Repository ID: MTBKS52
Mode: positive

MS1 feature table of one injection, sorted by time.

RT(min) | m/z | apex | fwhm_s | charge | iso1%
1.29 | 356.164 | 1.6e1 | 4 | - | -
1.29 | 142.963 | 6.1e0 | 3 | - | -
1.29 | 101.974 | 4.1e0 | 5 | - | -
1.29 | 221.092 | 4.1e0 | 5 | - | -
1.30 | 261.065 | 2.8e1 | 6 | - | -
1.30 | 115.042 | 2.0e1 | 5 | - | -
1.30 | 101.027 | 1.5e1 | 3 | - | -
1.31 | 136.066 | 3.8e1 | 3 | - | -
1.31 | 147.083 | 1.3e1 | 6 | - | -
1.31 | 366.121 | 5.1e0 | 7 | - | -
1.32 | 259.965 | 8.1e0 | 6 | - | -
1.33 | 124.043 | 2.2e1 | 3 | - | -
1.33 | 134.050 | 1.0e1 | 2 | - | -
1.34 | 143.969 | 6.1e0 | 6 | - | -
1.34 | 222.064 | 2.3e1 | 4 | - | -
1.34 | 113.966 | 1.8e1 | 4 | - | -
1.34 | 365.115 | 1.5e1 | 3 | - | -
1.34 | 463.986 | 1.3e1 | 4 | - | -
1.34 | 602.084 | 5.2e0 | 3 | - | -
1.35 | 158.964 | 2.9e1 | 5 | - | -
1.35 | 189.046 | 2.1e1 | 4 | - | -
1.36 | 123.010 | 1.1e1 | 4 | - | -
1.36 | 329.938 | 9.1e0 | 4 | - | -
1.36 | 435.980 | 4.1e0 | 3 | - | -
1.37 | 277.036 | 2.2e1 | 3 | - | -
1.37 | 145.053 | 4.1e0 | 4 | - | -
1.38 | 322.091 | 3.3e1 | 2 | - | -
1.39 | 344.140 | 3.0e0 | 4 | - | -
1.40 | 322.597 | 1.4e1 | 4 | - | -
1.40 | 283.956 | 8.1e0 | 5 | - | -
1.42 | 104.056 | 2.9e1 | 5 | - | -
1.42 | 152.053 | 9.0e0 | 5 | - | -
1.42 | 439.001 | 6.1e0 | 4 | - | -
1.43 | 308.099 | 1.3e1 | 5 | - | -
1.43 | 102.096 | 5.1e0 | 5 | - | -
1.45 | 348.078 | 3.2e1 | 7 | - | -
1.45 | 102.059 | 6.4e0 | 5 | - | -
1.45 | 297.085 | 5.9e0 | 4 | - | -
1.45 | 118.094 | 8.1e0 | 3 | - | -
1.47 | 187.026 | 2.2e1 | 3 | - | -
1.47 | 229.053 | 8.1e0 | 3 | - | -
1.47 | 147.081 | 8.1e0 | 6 | - | -
1.48 | 277.036 | 2.0e1 | 5 | - | -
1.49 | 123.012 | 2.8e1 | 5 | - | -
1.49 | 291.969 | 1.5e1 | 7 | - | -
1.49 | 363.553 | 1.3e1 | 2 | - | -
1.49 | 143.950 | 5.1e0 | 4 | - | -
1.50 | 147.031 | 3.3e1 | 4 | - | -
1.50 | 231.004 | 2.1e1 | 5 | - | -
1.50 | 643.169 | 1.8e1 | 5 | - | -
1.50 | 442.980 | 1.6e1 | 3 | - | -
1.50 | 568.152 | 1.5e1 | 4 | - | -
1.50 | 314.986 | 7.5e0 | 5 | - | -
1.51 | 175.026 | 3.1e1 | 3 | - | -
1.51 | 201.959 | 2.2e1 | 4 | - | -
1.51 | 335.956 | 2.8e1 | 3 | - | -
1.51 | 365.108 | 7.1e0 | 4 | - | -
1.51 | 115.960 | 3.0e0 | 4 | - | -
1.52 | 364.072 | 7.1e0 | 3 | - | -
1.52 | 146.078 | 4.1e0 | 4 | - | -
1.53 | 381.088 | 1.7e1 | 5 | - | -
1.54 | 139.960 | 5.1e0 | 3 | - | -
1.54 | 387.010 | 2.0e0 | 4 | - | -
1.55 | 426.007 | 3.1e0 | 4 | - | -
1.55 | 308.963 | 2.0e0 | 4 | - | -
1.56 | 317.997 | 4.1e0 | 5 | - | -
1.56 | 269.118 | 3.0e0 | 4 | - | -
1.57 | 256.135 | 3.4e1 | 7 | - | -
1.57 | 113.968 | 2.8e1 | 8 | - | -
1.57 | 114.971 | 9.1e0 | 3 | - | -
1.58 | 117.940 | 7.1e0 | 5 | - | -
1.59 | 278.578 | 6.1e0 | 3 | - | -
1.59 | 223.075 | 4.1e0 | 5 | - | -
1.60 | 106.055 | 4.1e0 | 5 | - | -
1.60 | 230.171 | 3.0e0 | 3 | - | -
1.60 | 409.065 | 3.0e0 | 4 | - | -
1.61 | 127.041 | 9.1e0 | 5 | - | -
1.62 | 170.088 | 1.4e1 | 7 | - | -
1.62 | 152.067 | 9.1e0 | 4 | - | -
1.62 | 112.969 | 8.5e0 | 4 | - | -
1.62 | 113.028 | 4.1e0 | 2 | - | -
1.62 | 116.083 | 3.4e0 | 3 | - | -
1.62 | 228.971 | 3.3e1 | 5 | - | -
1.63 | 205.962 | 3.0e0 | 5 | - | -
1.64 | 396.050 | 6.4e0 | 7 | - | -
1.66 | 322.591 | 1.8e1 | 7 | - | -
1.66 | 323.098 | 1.0e1 | 4 | - | -
1.67 | 643.179 | 2.6e1 | 4 | - | -
1.67 | 121.069 | 2.3e1 | 4 | - | -
1.67 | 158.008 | 6.1e0 | 3 | - | -
1.67 | 128.030 | 5.1e0 | 6 | - | -
1.68 | 130.971 | 3.0e1 | 9 | - | -
1.68 | 182.088 | 2.6e1 | 6 | - | -
1.68 | 344.097 | 3.0e0 | 4 | - | -
1.68 | 123.947 | 2.0e0 | 4 | - | -
1.69 | 128.955 | 2.9e1 | 14 | - | -
1.69 | 135.958 | 4.1e0 | 4 | - | -
1.70 | 113.967 | 2.5e1 | 9 | - | -
1.71 | 383.060 | 3.0e0 | 7 | - | -
1.72 | 121.063 | 1.7e1 | 3 | - | -
